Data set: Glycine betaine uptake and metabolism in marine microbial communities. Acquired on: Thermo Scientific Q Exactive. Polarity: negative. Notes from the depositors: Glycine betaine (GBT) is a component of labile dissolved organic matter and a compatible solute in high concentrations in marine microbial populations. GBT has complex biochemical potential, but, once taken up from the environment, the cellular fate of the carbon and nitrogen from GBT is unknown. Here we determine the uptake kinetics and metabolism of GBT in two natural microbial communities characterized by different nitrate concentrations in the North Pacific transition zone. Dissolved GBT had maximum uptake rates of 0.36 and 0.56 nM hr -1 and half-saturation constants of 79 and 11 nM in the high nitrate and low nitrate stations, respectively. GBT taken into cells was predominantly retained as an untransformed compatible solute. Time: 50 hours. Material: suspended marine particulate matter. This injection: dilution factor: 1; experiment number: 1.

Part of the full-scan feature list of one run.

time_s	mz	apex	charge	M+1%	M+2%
311	107.0352	1.5e6	-	-	-
311	109.0397	1.4e6	-	-	-
311	82.0399	8.9e5	-	-	-
311	91.0290	7.5e5	-	-	-
312	60.9826	1.1e6	-	-	-
313	116.9274	1.5e6	-	-	-
316	132.0557	8.1e5	-	-	-
318	60.9830	1.5e6	-	-	-
319	61.0014	8.4e5	-	-	-
320	61.9871	2.4e6	-	-	-
325	134.0462	1.2e6	1	12	-
326	94.9795	2.4e6	1	9	-
329	136.0403	4.3e6	-	-	-
333	61.0004	1.4e6	-	-	-
335	60.9832	1.5e6	-	-	-
338	61.0005	1.5e6	-	-	-
340	132.0557	7.1e5	-	-	-
346	60.9832	1.3e6	-	-	-
347	60.9880	7.3e6	-	-	-
348	62.9961	8.2e6	-	-	-
350	61.0009	1.3e6	-	-	-
351	60.0079	2.6e6	-	-	-
352	80.9640	1.3e6	-	-	-
353	60.9958	7.3e6	-	-	-
360	106.0400	8.4e6	1	6	-
360	107.0352	1.8e6	-	-	-
360	109.0396	1.3e6	-	-	-
360	132.0557	1.0e6	-	-	-
360	145.0510	8.4e5	-	-	-
365	61.0003	1.4e6	-	-	-
365	60.8696	7.6e5	-	-	-
366	107.0352	1.6e6	-	-	-
366	60.9830	1.4e6	-	-	-
368	106.0399	7.3e6	-	-	-
374	60.9833	1.4e6	-	-	-
374	132.0557	8.1e5	-	-	-
379	106.0400	1.0e7	1	5	-
379	83.0239	2.8e6	-	-	-
379	107.0352	2.4e6	-	-	-
379	109.0397	1.8e6	-	-	-
379	82.0399	1.4e6	-	-	-
379	91.0290	1.3e6	-	-	-
379	65.0133	1.1e6	-	-	-
379	145.0510	1.0e6	-	-	-
379	92.0242	1.0e6	-	-	-
384	60.9831	1.5e6	-	-	-
384	166.0536	1.0e6	-	-	-
387	61.0003	1.3e6	-	-	-
389	106.0399	5.6e6	-	-	-
389	107.0352	1.3e6	-	-	-
389	132.0557	1.0e6	-	-	-
393	60.9830	1.7e6	-	-	-
400	61.0012	1.3e6	-	-	-
400	109.0396	1.1e6	-	-	-
400	82.0399	8.4e5	-	-	-
400	65.0133	7.3e5	-	-	-
401	94.9795	2.1e6	-	-	-
402	60.9830	1.5e6	-	-	-
405	94.9795	2.1e6	-	-	-
411	106.0399	8.4e6	1	6	-
411	107.0352	2.7e6	-	-	-
411	132.0557	1.5e6	-	-	-
411	60.9829	1.2e6	-	-	-
411	145.0511	9.4e5	-	-	-
411	91.0290	8.5e5	-	-	-
411	60.8696	7.3e5	-	-	-
411	131.0353	7.3e5	-	-	-
412	61.0005	1.6e6	-	-	-
417	60.9879	7.4e6	-	-	-
417	60.9829	1.5e6	-	-	-
417	61.9871	2.3e6	-	-	-
419	107.0352	1.4e6	-	-	-
421	60.8695	7.5e5	-	-	-
426	124.9904	8.6e6	-	-	-
426	126.9971	7.3e5	-	-	-
430	61.0005	1.6e6	-	-	-
433	145.0510	7.4e5	-	-	-
434	106.0399	4.7e6	-	-	-
435	303.6814	1.6e6	-	-	-
436	60.9832	1.5e6	-	-	-
441	61.0004	1.5e6	-	-	-
444	180.8415	2.1e6	-	-	-
444	60.9831	1.5e6	-	-	-
445	178.8435	2.0e6	-	-	-
450	78.9177	2.8e7	-	-	-
450	60.9957	8.1e6	-	-	-
450	60.9830	1.5e6	-	-	-
450	128.0343	1.2e6	-	-	-
451	80.9156	3.6e7	-	-	-
451	140.9183	3.9e6	-	-	-
453	262.7387	1.2e6	1	13	104
457	142.9163	4.0e6	-	-	-
457	61.0010	9.8e5	-	-	-
458	184.8223	8.6e5	-	-	-
460	60.0079	2.7e6	-	-	-
462	107.0352	1.8e6	-	-	-
462	145.0510	7.7e5	-	-	-
463	61.0004	1.6e6	-	-	-
464	82.0398	7.9e5	-	-	-
464	92.0242	7.8e5	-	-	-
466	61.9952	1.1e7	-	-	-
467	180.8264	9.0e5	-	-	-
469	182.8243	1.7e6	-	-	-
470	305.6794	7.8e5	-	-	-
472	60.9832	1.7e6	-	-	-
473	61.0012	8.3e5	-	-	-
475	65.0133	1.2e6	-	-	-
475	82.0399	8.0e5	-	-	-
477	60.9832	1.6e6	-	-	-
479	184.0854	9.6e5	-	-	-
483	60.9841	9.8e5	-	-	-
490	60.9667	8.0e5	-	-	-
491	61.0005	1.6e6	-	-	-
492	60.0079	2.4e6	1	8	-
493	60.8696	7.4e5	-	-	-
493	94.9794	1.6e6	-	-	-
493	61.0010	1.5e6	-	-	-
496	106.0399	7.5e6	1	6	-
496	107.0352	1.8e6	-	-	-
496	132.0557	1.2e6	-	-	-
496	145.0511	8.8e5	-	-	-
496	82.0399	8.7e5	-	-	-
500	60.9832	1.4e6	-	-	-
510	169.8332	8.3e5	-	-	-
510	167.8360	7.8e5	-	-	-
511	60.9830	1.4e6	-	-	-
512	106.0399	9.0e6	1	6	-
512	107.0352	4.1e6	-	-	-
512	132.0557	2.1e6	-	-	-
512	83.0239	2.0e6	-	-	-
512	145.0511	1.6e6	-	-	-
512	109.0396	1.5e6	-	-	-
512	91.0290	1.1e6	-	-	-
512	133.0509	9.6e5	-	-	-
512	121.0509	9.0e5	-	-	-
512	171.0669	8.5e5	-	-	-
512	131.0353	8.0e5	-	-	-
512	148.0507	7.9e5	-	-	-
512	163.0618	7.3e5	-	-	-
512	157.0512	7.3e5	-	-	-
512	92.0242	7.2e5	-	-	-
514	155.9103	1.3e6	-	-	-
514	157.9074	9.5e5	-	-	-
517	134.8937	4.3e6	-	-	-
517	136.8907	1.5e6	-	-	-
518	60.9829	1.1e6	-	-	-
519	60.9666	7.3e5	-	-	-
520	106.0399	8.5e6	1	6	-
520	132.0557	1.7e6	-	-	-
520	145.0510	1.1e6	-	-	-
520	131.0353	7.8e5	-	-	-
520	171.0668	7.8e5	-	-	-
520	130.0400	7.5e5	-	-	-
520	120.0556	7.2e5	-	-	-
520	133.0509	7.1e5	-	-	-
525	153.0387	1.6e6	-	-	-
527	92.9269	1.9e6	-	-	-
527	94.9239	1.2e6	-	-	-
530	61.0008	9.0e5	-	-	-
531	94.9239	1.5e6	-	-	-
542	60.9833	8.9e5	-	-	-
547	155.0011	3.1e6	1	4	5
547	92.9269	1.6e6	-	-	-
547	94.9239	1.1e6	-	-	-
564	61.9871	3.3e6	-	-	-
564	132.8669	2.4e6	-	-	-
564	107.0352	1.9e6	-	-	-
564	92.9269	1.9e6	-	-	-
564	134.8641	1.7e6	-	-	-
564	94.9239	1.1e6	-	-	-
564	121.0509	1.1e6	-	-	-
564	164.8386	1.0e6	-	-	-
573	61.9871	2.5e6	-	-	-
575	72.9419	1.2e6	-	-	-
576	70.9448	1.4e6	-	-	-
576	244.0826	8.2e5	1	11	-
578	96.9686	1.3e7	1	1	40
582	60.9824	7.3e5	-	-	-
583	154.0171	3.1e6	1	3	-
583	167.0125	1.8e6	-	-	-
583	61.0007	8.0e5	-	-	-
584	130.8882	8.8e6	1	10	39
584	128.8911	7.2e6	1	14	-
584	60.9829	1.0e6	-	-	-
585	155.9103	1.0e6	1	14	82
585	60.9668	7.3e5	-	-	-
586	134.8937	1.9e6	-	-	-
586	136.8906	7.1e5	-	-	-
587	169.8333	7.4e5	-	-	-
588	107.0352	1.3e6	-	-	-
588	132.0557	9.0e5	-	-	-
588	109.0397	7.7e5	-	-	-
589	60.9879	7.4e6	1	2	-
590	61.9871	2.6e6	-	-	-
592	60.9831	1.5e6	-	-	-
593	61.0003	1.5e6	-	-	-
593	107.0352	1.0e6	-	-	-
597	135.0289	2.8e6	-	-	-
604	60.8695	8.3e5	-	-	-
606	115.0026	3.0e6	1	6	-
606	60.9666	7.2e5	-	-	-
607	71.0126	7.5e5	-	-	-
608	61.0003	1.5e6	-	-	-
608	80.9640	1.1e6	-	-	-
613	60.9835	1.6e6	-	-	-
613	107.0352	1.4e6	-	-	-
613	109.0396	1.2e6	-	-	-
613	145.0510	8.1e5	-	-	-
613	91.0290	7.6e5	-	-	-
614	132.0557	9.8e5	-	-	-
617	60.9829	1.3e6	-	-	-
619	60.9958	7.2e6	-	-	-
623	245.0432	2.3e6	1	10	-
624	60.9833	1.4e6	-	-	-
626	61.0004	1.4e6	-	-	-
628	181.0712	1.1e6	1	8	-
634	253.0930	1.9e6	1	11	-
635	60.9828	1.5e6	-	-	-
637	106.0399	5.5e6	1	6	-
637	83.0239	1.7e6	-	-	-
637	132.0557	1.0e6	-	-	-
641	124.0063	9.6e6	1	3	6
641	116.9275	8.1e5	-	-	-
643	61.9871	2.2e6	-	-	-
644	76.9688	7.8e5	-	-	-
645	145.0510	7.1e5	-	-	-
645	61.0167	7.5e5	-	-	-
646	94.9794	8.0e6	-	-	-
646	128.0315	1.7e6	-	-	-
647	172.9573	1.4e6	-	-	-
651	106.0399	3.0e6	-	-	-
652	61.0004	1.6e6	-	-	-
662	121.0284	2.0e6	-	-	-
662	60.9667	9.7e5	-	-	-
662	61.0165	7.4e5	-	-	-
663	165.0186	5.3e6	1	9	-
665	61.0171	8.3e5	-	-	-
666	106.0399	5.1e6	-	-	-
666	107.0352	1.5e6	-	-	-
666	132.0557	1.1e6	-	-	-
667	61.0006	1.6e6	-	-	-
670	60.9957	7.4e6	-	-	-
670	60.9830	1.5e6	-	-	-
681	61.0012	1.5e6	-	-	-
686	61.0003	1.5e6	-	-	-
687	61.1145	8.7e5	-	-	-
687	60.8696	8.3e5	-	-	-
693	107.0352	1.4e6	-	-	-
695	60.0079	2.3e6	-	-	-
695	80.9640	1.2e6	-	-	-
699	318.0962	7.4e5	-	-	-
700	171.0057	7.5e5	-	-	-
701	60.9832	1.5e6	-	-	-
706	61.0167	7.2e5	-	-	-
708	60.9830	1.7e6	-	-	-
712	61.0014	9.3e5	-	-	-
713	211.0373	8.7e5	-	-	-
715	353.1495	3.9e6	-	-	-
715	351.0413	1.4e6	-	-	-
715	60.9667	8.5e5	-	-	-
717	61.0005	1.6e6	-	-	-
717	60.9828	1.4e6	-	-	-
720	60.9958	7.6e6	-	-	-
722	317.0550	1.4e7	1	10	5
722	146.0450	4.1e6	1	6	-
722	61.0011	1.2e6	-	-	-
725	145.0511	1.2e6	-	-	-
725	109.0396	1.2e6	-	-	-
731	214.0483	7.1e5	-	-	-
732	61.0003	1.7e6	-	-	-
732	132.0557	1.3e6	-	-	-
736	60.9829	1.4e6	-	-	-
744	121.0434	4.6e6	1	5	-
745	106.0400	8.5e6	1	5	-
745	107.0352	3.2e6	-	-	-
745	132.0557	1.8e6	-	-	-
745	109.0396	1.4e6	-	-	-
745	145.0511	1.1e6	-	-	-
745	131.0353	1.0e6	-	-	-
745	91.0290	9.7e5	-	-	-
745	118.0400	9.5e5	-	-	-
745	157.0512	9.4e5	-	-	-
745	130.0400	9.0e5	-	-	-
745	120.0556	8.8e5	-	-	-
745	121.0509	8.3e5	-	-	-
745	171.0668	7.5e5	-	-	-
745	105.0447	7.3e5	-	-	-
746	117.0182	1.5e6	-	-	-
751	61.0007	1.4e6	-	-	-
752	90.9702	1.3e6	-	-	-
755	60.8695	9.5e5	-	-	-
758	163.0617	8.0e5	-	-	-
759	60.9831	1.4e6	-	-	-
762	60.9818	1.1e6	-	-	-
764	145.0510	1.4e6	-	-	-
764	68.0130	8.1e5	-	-	-
764	136.0507	7.9e5	-	-	-
766	353.1496	3.2e6	-	-	-
766	165.0186	3.1e6	1	9	-
769	61.0006	1.4e6	-	-	-
769	60.8696	7.1e5	-	-	-
772	60.9829	1.4e6	-	-	-
773	65.0134	7.1e5	-	-	-
774	60.9958	7.6e6	-	-	-
778	131.0354	8.1e5	-	-	-
779	60.9835	1.5e6	-	-	-
779	133.0132	1.3e6	-	-	-
780	132.0557	1.8e6	-	-	-
781	60.8696	7.1e5	-	-	-
782	60.9829	1.6e6	-	-	-
784	106.0400	1.0e7	1	5	-
784	107.0352	3.4e6	-	-	-
784	83.0239	2.7e6	-	-	-
784	109.0397	2.5e6	-	-	-
784	145.0511	1.9e6	-	-	-
784	91.0290	1.4e6	-	-	-
784	65.0133	1.3e6	-	-	-
784	68.0130	9.6e5	-	-	-
784	92.0243	9.2e5	-	-	-
784	131.0354	9.0e5	-	-	-
784	120.0557	8.8e5	-	-	-
784	82.0287	8.3e5	-	-	-
784	148.0508	8.1e5	-	-	-
784	122.0350	7.8e5	-	-	-
784	134.0350	7.6e5	-	-	-
786	60.9669	8.3e5	-	-	-
788	92.0242	7.5e5	-	-	-
792	60.9832	1.8e6	-	-	-
800	60.8696	7.7e5	-	-	-
809	60.9831	1.8e6	-	-	-
809	61.0018	8.0e5	-	-	-
811	107.0352	3.1e6	-	-	-
811	145.0510	1.2e6	-	-	-
811	136.0506	8.1e5	-	-	-
811	131.0353	7.1e5	-	-	-
812	60.8695	8.6e5	-	-	-
812	90.9702	1.4e6	-	-	-
815	61.0004	1.2e6	-	-	-
817	74.9926	1.5e6	-	-	-
821	61.0002	1.6e6	-	-	-
821	96.9589	1.4e6	-	-	-
826	60.9828	1.5e6	-	-	-
828	61.0011	1.1e6	-	-	-
830	60.9958	7.1e6	-	-	-
830	140.9764	8.5e6	-	-	-
830	95.9831	4.4e6	-	-	-
832	60.8695	7.6e5	-	-	-
835	60.9918	8.1e8	1	1	1
835	60.0079	2.6e6	-	-	-
836	96.9086	1.3e6	-	-	-
836	96.7137	7.7e5	-	-	-
837	60.9830	1.7e6	-	-	-
838	79.9561	3.7e6	-	-	-
838	292.8953	1.2e6	-	-	-
839	96.9589	8.9e8	1	0	5
839	194.9270	1.6e8	1	0	9
840	314.8648	3.9e6	1	16	26
840	195.9265	2.6e6	-	-	-
840	176.9162	1.9e6	-	-	-
841	60.9958	8.3e6	-	-	-
841	97.9583	7.2e6	-	-	-
841	216.9092	4.0e6	-	-	-
841	330.8421	1.2e6	-	-	-
841	145.0511	1.2e6	-	-	-
841	176.9969	7.1e5	-	-	-
842	97.2049	1.1e6	-	-	-
842	96.7139	1.0e6	-	-	-
843	60.8696	9.4e5	-	-	-
844	83.0239	2.2e6	-	-	-
847	216.8967	1.4e6	-	-	-
848	107.0352	2.4e6	-	-	-
849	136.9391	1.7e6	-	-	-
850	83.0239	2.3e6	-	-	-
850	65.0133	1.4e6	-	-	-
850	118.9410	1.3e6	-	-	-
850	91.0290	1.2e6	-	-	-
850	92.0243	1.1e6	-	-	-
850	68.0130	8.3e5	-	-	-
850	152.9168	7.2e5	-	-	-
851	60.9879	7.9e6	-	-	-
851	60.9830	1.6e6	-	-	-
853	88.9869	2.6e6	-	-	-
854	61.0167	9.5e5	-	-	-
862	60.9831	1.5e6	-	-	-
863	60.9958	7.3e6	-	-	-
864	61.0005	1.6e6	-	-	-
871	91.0290	1.1e6	-	-	-
871	65.0134	1.1e6	-	-	-
871	66.0086	7.4e5	-	-	-
876	60.9830	1.3e6	-	-	-
878	60.9832	1.5e6	-	-	-
879	60.9668	7.9e5	-	-	-
880	106.0399	5.4e6	-	-	-
880	107.0352	2.2e6	-	-	-
880	132.0557	1.3e6	1	8	-
883	74.9926	1.4e6	-	-	-
889	96.9589	1.0e6	-	-	-
893	61.0010	1.1e6	-	-	-
899	106.0400	7.4e6	1	6	-
899	109.0396	2.4e6	-	-	-
